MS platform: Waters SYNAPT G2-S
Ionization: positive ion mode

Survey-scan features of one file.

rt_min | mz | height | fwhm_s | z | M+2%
6.26 | 527.244 | 1.6e3 | 58 | - | -
6.26 | 197.132 | 1.5e3 | 29 | - | -
6.26 | 143.086 | 1.5e3 | 87 | - | -
6.26 | 173.096 | 9.8e2 | 53 | - | -
6.26 | 227.142 | 9.7e2 | 38 | - | -
6.32 | 235.131 | 2.4e3 | 54 | - | -
6.32 | 259.132 | 2.3e3 | 16 | - | -
6.32 | 297.183 | 2.2e3 | 17 | - | -
6.32 | 339.177 | 2.2e3 | 72 | - | -
6.32 | 381.189 | 2.0e3 | 50 | - | -
6.32 | 137.060 | 1.8e3 | 42 | - | -
6.32 | 399.199 | 1.4e3 | 24 | - | -
6.32 | 495.219 | 1.3e3 | 79 | - | -
6.41 | 217.159 | 2.7e3 | 50 | - | -
6.41 | 303.157 | 2.6e3 | 58 | - | -
6.41 | 169.122 | 2.4e3 | 21 | - | -
6.41 | 314.174 | 1.7e3 | 63 | - | -
6.41 | 411.233 | 1.7e3 | 46 | - | -
6.41 | 409.219 | 1.6e3 | 75 | - | -
6.41 | 425.178 | 1.5e3 | 54 | - | -
6.41 | 249.147 | 1.3e3 | 54 | - | -
6.41 | 126.972 | 1.1e3 | 274 | - | -
6.41 | 491.224 | 1.1e3 | 50 | - | -
6.41 | 275.200 | 1.1e3 | 46 | - | -
6.47 | 337.162 | 2.6e3 | 34 | - | -
6.47 | 419.202 | 2.5e3 | 29 | - | -
6.47 | 427.193 | 2.2e3 | 55 | - | -
6.47 | 107.086 | 2.1e3 | 75 | - | -
6.47 | 497.234 | 1.5e3 | 26 | - | -
6.47 | 401.213 | 1.4e3 | 50 | - | -
6.47 | 423.199 | 1.1e3 | 55 | - | -
6.55 | 245.153 | 2.7e3 | 29 | - | -
6.55 | 367.209 | 1.5e3 | 46 | - | -
6.61 | 215.105 | 2.7e3 | 21 | - | -
6.61 | 433.182 | 2.5e3 | 33 | - | -
6.69 | 539.281 | 2.2e3 | 29 | - | -
6.69 | 448.304 | 2.1e3 | 26 | - | -
6.69 | 193.122 | 2.1e3 | 29 | - | -
6.69 | 261.146 | 2.1e3 | 70 | - | -
6.69 | 130.050 | 1.9e3 | 55 | - | -
6.69 | 319.151 | 1.8e3 | 29 | - | -
6.69 | 175.112 | 1.5e3 | 62 | - | -
6.69 | 175.148 | 1.4e3 | 87 | - | -
6.69 | 261.184 | 1.3e3 | 45 | - | -
6.69 | 429.209 | 1.2e3 | 34 | - | -
6.69 | 329.173 | 1.1e3 | 43 | - | -
6.75 | 375.214 | 2.6e3 | 26 | - | -
6.75 | 553.260 | 2.6e3 | 46 | - | -
6.75 | 149.133 | 2.4e3 | 34 | - | -
6.75 | 309.167 | 2.3e3 | 62 | - | -
6.75 | 451.229 | 2.1e3 | 16 | - | -
6.75 | 421.218 | 2.0e3 | 34 | - | -
6.75 | 467.224 | 1.9e3 | 45 | - | -
6.75 | 351.178 | 1.9e3 | 70 | - | -
6.75 | 177.127 | 1.8e3 | 53 | - | -
6.75 | 335.184 | 1.8e3 | 34 | - | -
6.75 | 247.169 | 1.8e3 | 72 | - | -
6.75 | 443.188 | 1.7e3 | 26 | - | -
6.75 | 333.167 | 1.5e3 | 38 | - | -
6.75 | 325.199 | 1.5e3 | 16 | - | -
6.75 | 303.231 | 1.4e3 | 44 | - | -
6.75 | 287.164 | 1.4e3 | 21 | - | -
6.75 | 435.235 | 1.4e3 | 29 | - | -
6.75 | 273.184 | 1.3e3 | 55 | - | -
6.75 | 379.209 | 1.3e3 | 46 | - | -
6.75 | 361.160 | 1.1e3 | 37 | - | -
6.75 | 363.213 | 1.0e3 | 33 | - | -
6.75 | 291.194 | 9.5e2 | 46 | - | -
6.75 | 319.188 | 9.5e2 | 29 | - | -
6.81 | 257.226 | 2.7e3 | 29 | - | -
6.81 | 349.199 | 2.7e3 | 26 | - | -
6.81 | 165.091 | 2.6e3 | 29 | - | -
6.81 | 375.178 | 2.0e3 | 33 | - | -
6.81 | 395.240 | 2.0e3 | 50 | - | -
6.81 | 291.157 | 2.0e3 | 63 | - | -
6.81 | 465.208 | 1.9e3 | 29 | - | -
6.81 | 477.246 | 1.9e3 | 33 | - | -
6.81 | 309.204 | 1.6e3 | 17 | - | -
6.81 | 337.199 | 1.5e3 | 29 | - | -
6.81 | 303.195 | 1.2e3 | 24 | - | -
6.81 | 279.093 | 1.0e3 | 122 | - | -
6.81 | 319.226 | 8.7e2 | 49 | - | -
6.81 | 414.268 | 7.5e2 | 49 | - | -
6.81 | 166.083 | 7.5e2 | 41 | - | -
6.89 | 463.268 | 2.4e3 | 46 | - | -
6.89 | 269.226 | 2.3e3 | 24 | - | -
6.89 | 317.174 | 2.1e3 | 29 | - | -
6.89 | 493.203 | 2.1e3 | 33 | - | -
6.89 | 307.151 | 2.0e3 | 79 | - | -
6.89 | 481.236 | 9.2e2 | 38 | - | -
6.95 | 509.273 | 2.6e3 | 37 | - | -
6.95 | 347.183 | 1.9e3 | 38 | - | -
6.95 | 479.259 | 1.4e3 | 36 | - | -
6.95 | 439.229 | 1.3e3 | 41 | - | -
6.95 | 453.246 | 1.1e3 | 17 | - | -
6.95 | 531.257 | 8.8e2 | 34 | - | -
7.03 | 377.229 | 2.4e3 | 41 | - | -
7.03 | 335.219 | 2.0e3 | 29 | - | -
7.09 | 140.069 | 1.9e3 | 65 | - | -
7.09 | 287.237 | 1.9e3 | 41 | - | -
7.09 | 383.166 | 1.4e3 | 15 | - | -
7.09 | 505.275 | 1.1e3 | 44 | - | -
7.09 | 457.239 | 7.1e2 | 28 | - | -
7.09 | 525.264 | 6.9e2 | 29 | - | -
7.09 | 275.199 | 4.9e2 | 20 | - | -
7.17 | 485.267 | 2.0e3 | 12 | - | -
7.17 | 541.295 | 2.0e3 | 15 | - | -
7.17 | 481.240 | 1.1e3 | 12 | - | -
7.17 | 519.224 | 8.6e2 | 17 | - | -
7.17 | 243.211 | 8.5e2 | 32 | - | -
7.17 | 308.207 | 8.4e2 | 17 | - | -
7.17 | 481.275 | 6.5e2 | 28 | - | -
7.23 | 525.233 | 1.1e3 | 54 | - | -
7.23 | 293.210 | 6.0e2 | 33 | - | -
7.23 | 337.196 | 4.0e2 | 32 | - | -
7.29 | 505.239 | 1.5e3 | 24 | - | -
7.29 | 289.177 | 1.3e3 | 20 | - | -
7.29 | 144.992 | 6.3e2 | 60 | - | -
7.29 | 504.266 | 6.2e2 | 20 | - | -
7.29 | 207.100 | 5.1e2 | 40 | - | -
7.29 | 365.230 | 4.6e2 | 40 | - | -
7.37 | 441.186 | 2.7e3 | 13 | - | -
7.37 | 495.256 | 2.6e3 | 24 | - | -
7.37 | 315.194 | 9.1e2 | 24 | - | -
7.37 | 465.284 | 8.1e2 | 29 | - | -
7.37 | 527.250 | 5.1e2 | 37 | - | -
7.37 | 207.174 | 3.1e2 | 25 | - | -
7.43 | 551.280 | 2.0e3 | 21 | - | -
7.43 | 531.252 | 7.2e2 | 28 | - | -
7.43 | 435.167 | 5.0e2 | 12 | - | -
7.43 | 483.291 | 3.5e2 | 45 | - | -
7.43 | 214.918 | 2.3e2 | 33 | - | -
7.51 | 405.223 | 2.6e3 | 21 | - | -
7.51 | 245.079 | 1.7e3 | 13 | - | -
7.51 | 497.268 | 1.1e3 | 16 | - | -
7.51 | 315.157 | 4.2e2 | 32 | - | -
7.51 | 429.242 | 4.0e2 | 28 | - | -
7.57 | 353.193 | 4.9e2 | 40 | - | -
7.65 | 317.136 | 2.4e3 | 12 | - | -
7.65 | 447.234 | 1.8e3 | 12 | - | -
7.65 | 133.064 | 1.1e3 | 144 | - | -
7.65 | 194.118 | 8.3e2 | 161 | - | -
7.65 | 117.960 | 7.5e2 | 72 | - | -
7.65 | 193.131 | 4.1e2 | 121 | - | -
7.65 | 257.151 | 2.6e2 | 40 | - | -
7.70 | 219.174 | 1.7e3 | 28 | - | -
7.70 | 323.148 | 5.4e2 | 41 | - | -
7.70 | 507.289 | 4.4e2 | 32 | - | -
7.70 | 288.922 | 4.2e2 | 48 | - | -
7.70 | 230.140 | 3.5e2 | 23 | - | -
7.70 | 441.245 | 3.1e2 | 48 | - | -
7.76 | 443.201 | 1.8e3 | 20 | - | -
7.76 | 165.992 | 5.6e2 | 96 | - | -
7.76 | 236.170 | 3.6e2 | 36 | - | -
7.76 | 279.194 | 2.7e2 | 36 | - | -
7.76 | 132.056 | 2.7e2 | 48 | - | -
7.84 | 115.965 | 1.5e3 | 264 | - | -
7.84 | 251.164 | 8.4e2 | 20 | - | -
7.84 | 258.280 | 6.9e2 | 16 | - | -
7.84 | 112.967 | 4.3e2 | 56 | - | -
7.84 | 102.955 | 2.9e2 | 64 | - | -
7.84 | 221.164 | 2.9e2 | 48 | - | -
7.84 | 143.982 | 2.8e2 | 53 | - | -
7.84 | 220.935 | 2.8e2 | 44 | - | -
7.90 | 337.234 | 1.4e3 | 20 | - | -
7.90 | 249.146 | 1.4e3 | 23 | - | -
7.90 | 385.179 | 8.6e2 | 40 | - | -
7.90 | 235.168 | 7.8e2 | 28 | - | -
7.90 | 305.209 | 6.0e2 | 65 | - | -
7.90 | 295.151 | 2.5e2 | 49 | - | -
7.90 | 116.973 | 2.2e2 | 20 | - | -
7.98 | 100.957 | 1.5e3 | 175 | - | -
7.98 | 186.185 | 5.5e2 | 28 | - | -
7.98 | 245.151 | 4.8e2 | 25 | - | -
7.98 | 110.009 | 2.0e2 | 41 | - | -
8.03 | 139.988 | 2.7e3 | 151 | 1 | 45
8.03 | 351.215 | 1.2e3 | 20 | - | -
8.03 | 436.346 | 9.0e2 | 33 | - | -
8.03 | 510.263 | 4.1e2 | 36 | - | -
8.03 | 466.299 | 3.3e2 | 20 | - | -
8.03 | 327.192 | 1.9e2 | 28 | - | -
8.11 | 325.197 | 6.4e2 | 36 | - | -
8.17 | 291.193 | 4.1e2 | 61 | - | -
8.17 | 488.277 | 3.5e2 | 53 | - | -
8.17 | 100.511 | 3.4e2 | 52 | - | -
8.17 | 349.181 | 3.3e2 | 43 | - | -
8.17 | 261.185 | 3.0e2 | 20 | - | -
8.23 | 249.183 | 1.5e3 | 28 | - | -
8.23 | 304.300 | 9.7e2 | 20 | - | -
8.23 | 217.120 | 5.2e2 | 48 | - | -
8.23 | 126.961 | 4.2e2 | 96 | - | -
8.31 | 237.148 | 2.0e3 | 20 | - | -
8.31 | 321.204 | 1.1e3 | 28 | 1 | -
8.31 | 365.231 | 4.1e2 | 43 | - | -
8.31 | 279.156 | 2.9e2 | 36 | - | -
8.31 | 315.195 | 2.6e2 | 25 | - | -
8.37 | 445.313 | 1.2e3 | 12 | - | -
8.37 | 319.224 | 5.6e2 | 69 | - | -
8.37 | 156.042 | 3.6e2 | 40 | - | -
8.37 | 245.100 | 2.6e2 | 41 | - | -
